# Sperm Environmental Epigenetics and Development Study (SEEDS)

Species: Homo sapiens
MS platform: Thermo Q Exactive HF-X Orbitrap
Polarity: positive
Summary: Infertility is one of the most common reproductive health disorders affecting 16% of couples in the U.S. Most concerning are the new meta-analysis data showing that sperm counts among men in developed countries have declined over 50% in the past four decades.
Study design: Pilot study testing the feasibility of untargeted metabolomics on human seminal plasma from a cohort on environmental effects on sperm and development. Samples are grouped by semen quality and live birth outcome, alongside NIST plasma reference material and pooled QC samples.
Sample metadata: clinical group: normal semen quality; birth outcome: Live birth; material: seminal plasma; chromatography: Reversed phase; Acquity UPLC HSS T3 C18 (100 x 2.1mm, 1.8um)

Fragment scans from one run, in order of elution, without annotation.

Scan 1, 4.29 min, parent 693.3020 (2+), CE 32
110.071=650,129.102=544,195.080=263,306.144=162,623.619=349,653.307=189,655.974=262,658.981=232,684.300=419,684.799=207,687.996=262,688.319=999,693.309=927,870.883=149

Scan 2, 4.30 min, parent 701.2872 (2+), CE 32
110.071=654,129.102=619,195.077=337,630.950=378,631.274=274,663.299=234,666.295=231,666.637=206,683.277=570,683.786=301,692.286=999,692.774=383,695.636=869,695.969=632

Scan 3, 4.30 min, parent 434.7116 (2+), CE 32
70.065=165,84.045=211,84.080=296,86.097=302,95.061=136,110.071=999,129.102=297,130.050=217,136.088=303,147.076=189,156.077=138,201.124=345,412.713=624,413.219=194

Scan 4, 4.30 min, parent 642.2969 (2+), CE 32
101.071=95,110.071=200,157.097=69,185.092=53,187.144=521,215.140=95,234.109=49,371.168=56,526.226=53,535.231=999,535.731=369,972.405=63,1069.452=166,1070.477=47

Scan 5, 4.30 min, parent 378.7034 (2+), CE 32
72.081=356,84.044=315,84.081=561,86.097=568,88.039=613,110.071=999,129.102=673,136.086=266,158.092=212,164.083=231,201.123=854,369.700=202,390.208=188,428.581=319

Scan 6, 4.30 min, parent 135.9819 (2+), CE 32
55.934=173,71.930=95,72.937=117,78.221=52,85.962=80,90.948=194,91.054=999,102.947=78,106.943=97,108.051=57,108.125=53,108.959=113,118.065=96,119.049=524

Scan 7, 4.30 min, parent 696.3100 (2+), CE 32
110.072=294,129.103=259,623.294=94,625.286=88,631.791=126,651.255=139,660.261=133,678.283=152,687.293=257,687.782=92,689.653=92,689.976=260,690.293=103,696.303=999

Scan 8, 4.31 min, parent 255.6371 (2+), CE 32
60.045=300,69.045=206,70.065=195,99.055=321,110.071=867,116.071=420,117.066=365,145.060=271,166.061=346,227.127=355,234.124=332,235.120=276,251.150=999,253.131=225

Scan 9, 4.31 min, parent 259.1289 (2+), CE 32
84.081=459,127.050=159,130.086=153,136.077=93,141.066=259,159.076=533,164.900=135,183.912=128,196.169=999,202.911=148,218.868=177,219.545=128,227.937=100,242.175=542

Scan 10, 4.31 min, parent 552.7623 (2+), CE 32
84.044=512,84.081=196,101.071=219,102.055=202,129.102=327,130.050=699,147.077=999,217.082=246,234.109=685,355.161=530,383.158=193,552.764=268,576.296=161,853.403=178

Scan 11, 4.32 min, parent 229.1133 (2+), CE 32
70.065=51,103.054=37,110.071=142,120.081=999,121.084=62,166.061=66,207.125=34,213.098=206,223.082=113,229.114=20,235.119=155,292.141=87,310.151=112

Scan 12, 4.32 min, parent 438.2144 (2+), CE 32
70.065=127,74.060=721,84.044=449,86.096=999,129.065=138,132.102=605,201.124=169,247.128=308,372.197=144,372.670=300,438.214=225,501.242=138,629.302=196,744.330=226

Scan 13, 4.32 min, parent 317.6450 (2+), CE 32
56.050=308,72.081=248,74.060=999,84.044=485,110.071=673,134.045=209,166.061=189,209.139=180,237.129=293,284.102=187,301.129=808,370.172=176,400.199=178,533.233=245

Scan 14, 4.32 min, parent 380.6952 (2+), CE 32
55.055=87,70.065=50,72.081=999,84.044=73,102.055=90,183.113=84,201.123=340,229.118=184,239.150=75,380.695=55,433.203=45,532.273=344,533.277=60,661.316=137

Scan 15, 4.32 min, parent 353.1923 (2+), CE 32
60.045=709,84.081=349,86.096=270,105.066=686,129.102=999,132.102=124,181.061=177,216.098=388,240.134=156,260.197=282,335.674=127,344.187=167,344.680=206,490.287=296

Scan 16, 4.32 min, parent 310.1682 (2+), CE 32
56.050=152,74.060=590,84.044=378,84.081=373,86.096=311,110.071=303,129.102=999,166.061=153,203.103=293,213.097=394,223.081=180,235.119=276,240.134=333,292.142=159

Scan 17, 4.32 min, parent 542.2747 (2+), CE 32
84.080=61,86.096=58,110.071=584,171.149=276,199.144=97,201.123=51,475.756=89,489.749=86,533.269=107,533.769=66,542.275=999,756.364=60,841.444=80,885.411=116

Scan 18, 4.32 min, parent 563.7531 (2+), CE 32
84.045=141,102.055=68,110.071=99,112.051=253,129.103=84,130.050=121,147.077=128,256.092=62,355.160=155,441.721=125,499.237=58,554.748=413,555.248=212,563.753=999

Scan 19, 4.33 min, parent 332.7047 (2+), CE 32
55.055=110,72.081=999,102.055=49,110.071=337,156.077=246,171.149=137,183.113=50,201.124=77,335.169=77,390.686=70,399.691=165,400.193=49,449.226=229,449.725=87

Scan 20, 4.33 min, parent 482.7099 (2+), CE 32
70.065=852,72.081=295,84.045=494,84.081=330,86.097=280,101.071=329,102.055=364,110.071=999,129.102=454,141.066=576,159.076=500,187.144=757,419.855=547,482.710=353

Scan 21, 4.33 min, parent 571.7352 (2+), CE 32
84.044=408,84.081=573,86.096=536,101.071=376,110.072=987,129.103=751,441.186=280,449.698=388,507.214=246,535.946=325,536.268=385,554.221=253,562.730=999,563.226=660

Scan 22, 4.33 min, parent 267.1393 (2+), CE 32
55.382=200,70.065=246,84.044=217,84.081=366,86.096=842,110.071=621,120.080=509,156.078=999,249.102=299,371.829=199

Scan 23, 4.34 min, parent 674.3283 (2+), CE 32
101.071=57,129.102=124,355.161=107,477.246=48,552.292=95,552.792=38,576.306=82,609.809=48,665.323=242,665.834=140,674.328=999,691.340=84,819.437=70,947.473=46

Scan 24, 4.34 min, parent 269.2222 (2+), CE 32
58.065=242,84.081=308,112.112=338,195.660=67,223.174=75,251.704=320,252.205=97,260.217=152,260.709=906,261.211=241,269.222=999,391.300=78,409.306=211,480.383=92

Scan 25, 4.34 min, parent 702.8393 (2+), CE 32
129.102=74,141.066=36,159.077=44,355.163=37,477.243=49,552.294=93,552.800=28,576.311=82,609.808=91,610.305=39,691.337=78,702.842=999,819.433=64,947.492=50

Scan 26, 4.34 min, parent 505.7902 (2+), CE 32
70.065=47,84.081=172,116.071=104,129.102=409,197.103=34,222.124=39,240.134=45,386.227=42,391.717=32,434.262=46,442.278=93,448.260=37,505.791=999,771.448=47

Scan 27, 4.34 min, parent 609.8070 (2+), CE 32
101.071=70,129.102=115,226.118=34,239.149=34,240.134=39,272.124=36,355.164=40,477.241=50,552.294=53,576.310=78,601.295=64,609.808=999,691.337=102,819.435=69

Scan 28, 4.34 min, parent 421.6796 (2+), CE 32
84.044=318,84.081=454,129.102=999,134.045=270,154.050=590,236.102=241,240.133=308,262.139=275,363.166=208,373.173=262,381.176=168,389.146=192,407.156=393,425.167=249

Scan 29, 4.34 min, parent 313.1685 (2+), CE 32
72.081=158,74.060=421,91.054=190,110.071=435,127.086=160,161.093=151,186.124=410,187.109=214,214.119=224,251.149=169,254.149=171,281.051=246,299.062=999,338.184=144

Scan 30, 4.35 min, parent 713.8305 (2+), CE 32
129.103=32,324.082=22,519.773=31,563.285=153,563.786=55,576.303=40,577.292=23,620.800=98,621.295=38,670.321=46,704.824=44,705.325=33,713.833=999,851.352=23

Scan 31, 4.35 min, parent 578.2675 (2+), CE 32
86.096=74,101.071=141,110.071=258,157.097=75,185.092=66,187.144=757,215.139=146,243.109=91,462.194=62,471.202=999,471.703=375,844.344=74,941.398=253,942.394=92

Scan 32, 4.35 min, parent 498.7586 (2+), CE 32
70.065=199,72.081=717,84.045=413,84.081=301,102.055=156,110.072=521,129.103=203,130.050=387,156.077=331,171.149=456,199.145=177,449.226=136,498.757=999,798.363=247

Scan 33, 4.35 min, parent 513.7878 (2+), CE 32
84.081=64,100.076=42,116.071=73,129.102=140,145.098=78,221.093=32,238.118=69,367.105=38,386.227=53,399.714=34,442.273=125,456.254=40,513.788=999,771.449=54

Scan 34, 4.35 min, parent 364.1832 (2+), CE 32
70.065=567,84.045=479,84.081=798,86.096=308,105.066=269,110.072=231,116.071=250,129.103=999,240.139=189,334.825=250,346.831=420,353.495=247,364.180=796,705.369=252

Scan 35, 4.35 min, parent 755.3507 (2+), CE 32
110.071=160,129.102=84,195.085=56,241.085=56,471.169=56,498.186=79,525.268=76,525.767=80,691.308=55,746.829=88,747.309=64,755.353=999,798.384=66,1011.578=75

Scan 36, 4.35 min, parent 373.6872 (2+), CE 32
70.065=188,72.081=999,84.045=152,84.081=361,110.071=180,112.086=124,120.080=123,129.102=420,187.106=122,241.137=133,363.537=144,373.683=178,532.271=235,647.298=223

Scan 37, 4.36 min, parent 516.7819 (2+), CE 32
72.081=11,84.081=24,116.071=39,129.103=55,402.709=21,436.741=11,468.259=41,468.756=15,507.773=16,508.273=26,508.769=14,516.782=999,1010.597=21,1011.573=12

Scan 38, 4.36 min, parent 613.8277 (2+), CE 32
129.102=272,185.093=29,197.103=26,214.125=24,222.124=31,235.092=26,240.134=39,332.145=60,494.266=26,549.308=23,604.826=29,605.322=23,613.829=999,658.351=66

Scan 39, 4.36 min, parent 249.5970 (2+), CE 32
72.081=55,84.044=128,154.058=142,162.073=50,163.063=96,167.563=87,171.078=91,176.568=176,212.597=107,226.595=999,227.096=185,240.592=53,249.597=381,369.144=61

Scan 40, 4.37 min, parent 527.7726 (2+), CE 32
84.081=35,110.072=149,129.102=41,138.052=62,479.248=31,509.736=29,512.763=62,513.267=27,517.771=56,518.275=47,518.764=66,519.254=56,527.773=999,762.376=29

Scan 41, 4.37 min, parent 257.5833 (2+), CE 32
72.081=635,84.044=963,102.055=775,162.044=184,171.049=836,184.554=210,205.578=999,206.079=215,220.583=194,234.581=467,322.085=252,339.111=511,341.091=271,367.107=189

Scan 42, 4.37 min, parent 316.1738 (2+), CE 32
55.055=78,70.065=78,72.081=999,112.087=52,183.113=77,201.123=227,229.118=77,239.150=55,274.187=58,287.137=78,403.231=431,404.231=91,532.274=300,533.266=60

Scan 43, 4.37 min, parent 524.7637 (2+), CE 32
84.081=44,129.102=45,136.075=84,147.076=60,310.141=72,326.148=33,374.676=51,412.164=32,467.237=45,509.759=128,510.259=53,515.762=112,516.258=69,524.765=999

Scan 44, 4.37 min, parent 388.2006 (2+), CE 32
84.044=412,86.096=201,101.071=151,128.082=214,129.066=473,132.102=314,211.118=183,212.102=235,239.113=262,240.098=999,243.134=202,257.122=182,370.209=914,371.190=173

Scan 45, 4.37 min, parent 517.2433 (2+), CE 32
84.081=476,116.071=890,129.103=999,159.076=207,240.135=219,402.710=378,436.733=200,445.250=231,468.255=820,468.755=310,507.770=200,508.274=594,508.771=309,1010.594=451

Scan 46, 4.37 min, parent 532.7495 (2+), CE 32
84.081=494,110.072=999,129.102=547,156.077=205,442.277=213,475.220=191,514.739=212,517.747=232,523.254=255,523.747=799,524.245=303,527.522=512,527.768=286,532.753=854

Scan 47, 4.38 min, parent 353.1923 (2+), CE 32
60.045=324,70.065=263,84.045=171,84.081=575,86.097=265,105.066=442,116.071=231,129.102=999,216.099=195,254.111=371,260.198=179,339.847=179,345.852=167,490.286=181

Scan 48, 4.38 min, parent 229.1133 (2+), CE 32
70.065=120,72.081=234,86.096=145,110.072=125,116.071=410,120.081=999,121.084=56,156.081=65,166.061=62,213.098=187,223.083=95,235.118=145,292.141=63,310.151=143

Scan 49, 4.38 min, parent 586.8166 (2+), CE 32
116.071=252,129.102=347,505.793=176,517.791=999,518.290=485,538.796=315,544.795=341,550.796=319,551.299=219,559.801=505,560.304=275,568.807=203,577.813=877,578.314=570

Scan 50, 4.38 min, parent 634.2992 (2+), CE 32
102.055=166,110.071=204,129.102=99,130.050=94,140.070=58,147.076=111,186.124=64,195.084=91,234.109=113,241.082=75,419.224=115,471.172=61,556.284=148,634.301=999

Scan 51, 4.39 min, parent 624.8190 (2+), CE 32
129.102=50,156.189=9,354.121=17,551.287=9,551.793=12,560.297=89,560.797=37,615.817=24,616.307=45,616.803=18,624.819=999,778.849=14,779.357=8,1226.655=8

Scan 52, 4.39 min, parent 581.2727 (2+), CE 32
84.045=346,102.055=280,129.102=347,130.050=611,141.066=466,147.077=999,159.077=568,187.072=389,234.109=815,488.244=207,576.293=197,581.270=343,704.359=223,928.439=247

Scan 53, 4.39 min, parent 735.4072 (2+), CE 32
112.277=39,129.102=94,141.103=48,148.060=75,169.097=60,186.124=365,214.119=325,247.129=353,313.187=239,460.240=291,505.792=100,506.296=38,1010.578=999,1011.576=334

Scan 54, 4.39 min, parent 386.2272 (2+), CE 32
60.045=73,70.065=104,84.081=264,87.055=76,116.071=241,129.102=510,197.103=114,214.130=72,329.205=72,363.534=75,377.221=59,379.541=64,386.227=999,442.278=311

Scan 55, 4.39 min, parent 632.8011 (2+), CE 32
129.102=51,544.271=37,544.761=22,553.279=32,568.276=43,568.778=24,600.282=22,608.795=57,609.285=33,617.794=88,618.293=44,623.798=117,624.296=83,632.802=999

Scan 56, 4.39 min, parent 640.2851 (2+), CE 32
129.103=531,371.206=202,558.780=280,564.776=224,573.777=411,574.275=239,616.274=288,616.773=385,617.272=188,622.775=260,625.282=493,625.780=487,631.784=999,632.280=409

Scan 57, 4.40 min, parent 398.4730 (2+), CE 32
70.065=999,84.081=200,86.096=275,87.056=129,110.071=912,129.102=224,136.076=426,156.077=485,178.086=174,187.144=211,201.124=288,223.108=879,447.230=596,447.562=451

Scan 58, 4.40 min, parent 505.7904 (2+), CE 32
70.066=34,84.081=117,116.071=73,129.102=286,240.135=42,386.229=33,391.717=31,434.265=37,442.279=71,448.262=34,496.791=24,505.791=999,570.366=25,771.448=47

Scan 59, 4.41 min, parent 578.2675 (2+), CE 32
84.044=57,86.096=93,101.071=143,110.071=269,157.097=69,187.144=761,215.139=135,243.109=87,462.196=56,471.202=999,471.703=328,844.346=79,941.401=217,942.396=93

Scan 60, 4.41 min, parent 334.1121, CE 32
202.070=999,334.112=494

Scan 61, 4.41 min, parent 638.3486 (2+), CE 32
105.066=184,129.102=513,130.050=83,147.076=99,181.061=64,186.124=124,199.071=60,216.098=206,217.080=47,234.108=129,240.135=52,419.224=51,490.262=70,638.349=999

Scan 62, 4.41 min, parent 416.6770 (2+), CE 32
70.065=999,72.081=582,84.044=530,84.081=445,86.096=448,101.071=220,110.072=777,129.102=454,136.075=282,187.144=382,195.087=304,291.134=240,385.675=455,394.682=435

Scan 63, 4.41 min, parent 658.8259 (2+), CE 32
129.102=176,157.097=91,185.092=134,197.102=213,214.129=125,240.136=66,332.145=111,434.189=364,585.304=80,606.306=69,649.815=112,650.328=80,658.822=999,883.461=185

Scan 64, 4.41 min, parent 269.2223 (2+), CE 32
58.066=297,84.045=106,84.081=633,112.112=368,141.102=380,214.169=113,251.200=240,251.705=266,252.205=153,260.204=609,260.709=971,261.211=216,269.219=999,409.306=200

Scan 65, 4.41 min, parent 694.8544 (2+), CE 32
110.071=298,129.102=240,173.129=269,183.113=353,201.123=422,296.197=359,589.928=508,590.263=405,590.593=217,627.620=187,627.956=163,884.384=999,884.883=779,885.382=418

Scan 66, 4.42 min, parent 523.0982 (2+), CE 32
84.044=332,84.081=477,86.097=751,88.039=129,101.071=158,110.071=999,129.102=687,136.075=150,156.078=140,173.129=121,201.123=126,591.274=225,591.598=484,591.926=195

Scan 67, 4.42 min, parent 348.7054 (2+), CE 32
70.065=175,84.044=153,84.081=347,86.096=999,110.072=602,129.102=253,146.060=113,156.078=123,188.072=124,229.095=179,271.108=116,331.129=236,348.707=268,583.326=192

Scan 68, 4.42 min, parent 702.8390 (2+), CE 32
110.072=222,129.102=242,159.077=69,301.129=138,552.294=144,576.311=95,609.808=115,691.338=106,702.843=999,819.437=75,895.882=87,896.378=67,902.931=82,947.495=63

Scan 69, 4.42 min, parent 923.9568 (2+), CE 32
129.103=302,173.128=221,183.113=233,195.088=248,201.123=279,261.156=223,428.181=186,712.382=169,758.351=174,767.359=999,767.851=507,914.941=349,915.435=344,1533.656=312

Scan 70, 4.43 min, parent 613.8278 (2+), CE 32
129.102=245,215.970=21,222.123=28,235.095=20,240.136=36,332.148=52,391.715=21,434.264=24,494.275=26,604.835=32,613.829=999,658.355=66,873.487=26,987.513=33

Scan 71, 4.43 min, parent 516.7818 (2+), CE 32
84.081=23,116.071=40,129.102=47,402.706=25,436.736=13,445.250=15,468.259=40,468.759=18,507.779=12,508.277=31,508.775=12,516.782=999,1010.580=27,1011.570=12

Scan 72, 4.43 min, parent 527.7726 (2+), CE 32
84.045=42,84.081=26,110.071=180,129.102=36,136.075=62,138.052=47,201.124=39,301.128=40,512.770=58,513.270=26,518.768=40,519.262=55,527.774=999,1032.552=26

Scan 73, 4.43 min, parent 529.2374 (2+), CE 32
222.656=35,287.178=37,408.702=115,409.202=37,414.702=53,423.708=130,424.209=45,465.244=256,465.746=96,471.245=99,471.742=54,480.249=999,480.751=394,529.241=96

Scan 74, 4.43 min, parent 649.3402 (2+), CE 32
105.066=112,129.102=69,130.050=29,147.077=28,181.061=31,216.098=85,256.091=25,611.314=28,640.329=28,640.831=33,649.340=999,724.400=54,852.486=32,1082.584=46

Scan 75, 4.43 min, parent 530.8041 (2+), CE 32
84.081=270,129.102=859,186.124=151,203.103=101,234.108=86,415.768=84,424.710=113,466.246=254,472.261=169,481.252=999,481.753=209,490.263=116,530.806=589,589.332=107

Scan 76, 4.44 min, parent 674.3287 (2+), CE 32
101.071=53,129.102=133,240.135=44,355.162=106,477.242=68,552.294=155,552.795=68,576.311=96,665.324=299,665.825=157,674.329=999,691.338=112,819.434=79,947.490=61

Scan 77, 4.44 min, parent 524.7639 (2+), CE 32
84.081=51,86.097=34,110.072=102,129.102=63,326.148=31,374.673=49,412.157=34,467.235=45,501.249=37,509.758=109,510.251=65,515.761=112,516.259=81,524.765=999

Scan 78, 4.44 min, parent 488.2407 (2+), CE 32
70.066=299,72.081=999,84.045=510,84.081=339,86.097=201,101.071=312,110.072=367,129.102=518,130.050=436,147.077=700,234.108=332,481.537=265,488.246=296,576.304=194

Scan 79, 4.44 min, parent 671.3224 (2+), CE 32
110.071=78,191.040=56,619.351=22,634.305=64,634.816=36,640.313=46,640.801=24,649.310=181,649.809=92,656.318=47,656.829=20,662.311=48,662.806=25,671.323=999

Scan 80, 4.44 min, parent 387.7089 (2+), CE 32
70.065=116,84.044=179,86.096=89,90.055=72,102.055=82,115.086=74,258.664=79,288.203=55,313.163=59,322.161=99,331.167=281,378.703=209,379.201=102,387.709=999

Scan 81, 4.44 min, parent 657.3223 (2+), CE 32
105.065=407,110.071=669,129.103=999,138.054=309,274.092=285,429.250=250,539.729=270,540.770=907,584.283=224,593.290=235,635.310=609,648.317=411,648.798=505,649.310=284

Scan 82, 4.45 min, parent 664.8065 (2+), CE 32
110.071=236,129.102=288,173.128=176,183.113=215,201.124=245,296.198=226,560.921=400,561.249=331,598.608=164,598.949=126,840.870=999,841.372=714,841.872=233,897.414=124

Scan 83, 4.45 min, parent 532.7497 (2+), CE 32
84.044=233,84.081=525,86.096=284,110.072=958,129.102=635,442.279=252,514.738=251,517.740=278,523.252=264,523.747=832,524.246=385,527.523=209,527.774=260,532.755=999

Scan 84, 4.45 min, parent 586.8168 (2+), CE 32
84.081=309,110.072=334,116.071=325,129.102=649,505.785=294,517.790=999,518.293=451,544.796=614,550.795=349,559.800=825,560.305=369,568.807=295,577.814=991,578.311=501

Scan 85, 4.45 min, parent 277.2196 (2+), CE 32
84.081=708,110.071=270,112.113=186,129.139=283,132.064=388,157.152=255,203.224=181,218.869=212,235.664=325,244.668=779,245.167=227,253.674=999,254.178=225,442.278=251

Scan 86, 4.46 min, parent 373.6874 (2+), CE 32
55.054=80,70.065=45,72.081=999,169.097=70,187.108=189,215.102=153,239.150=62,373.688=41,403.231=30,433.201=42,532.271=270,533.276=35,647.300=216,648.299=44

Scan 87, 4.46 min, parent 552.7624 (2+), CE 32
84.044=470,84.081=217,101.071=244,129.102=390,130.050=650,147.077=999,217.082=229,234.108=645,337.149=203,355.161=578,383.155=201,552.766=255,576.298=201,853.407=218

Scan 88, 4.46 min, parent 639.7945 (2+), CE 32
101.071=426,105.066=392,106.050=272,129.103=999,181.061=265,193.082=585,216.098=597,337.152=256,355.162=751,383.152=211,578.270=232,639.802=951,754.331=216,853.408=241

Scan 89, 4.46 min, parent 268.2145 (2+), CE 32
58.065=184,84.081=245,112.112=327,136.062=977,213.162=92,222.165=68,250.695=267,251.198=98,259.208=111,259.702=907,260.204=215,268.214=999,407.291=194,478.359=92

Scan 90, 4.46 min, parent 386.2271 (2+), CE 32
70.065=152,84.081=127,112.087=67,116.071=150,129.102=227,136.061=64,157.108=74,162.077=84,225.171=86,226.175=136,252.073=686,253.075=515,254.077=999,442.276=133

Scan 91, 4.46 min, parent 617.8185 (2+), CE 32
86.097=114,101.071=96,129.102=198,130.050=542,145.061=64,147.077=999,201.087=54,218.113=177,275.134=66,362.166=166,608.815=47,617.818=191,873.468=55,1088.562=76
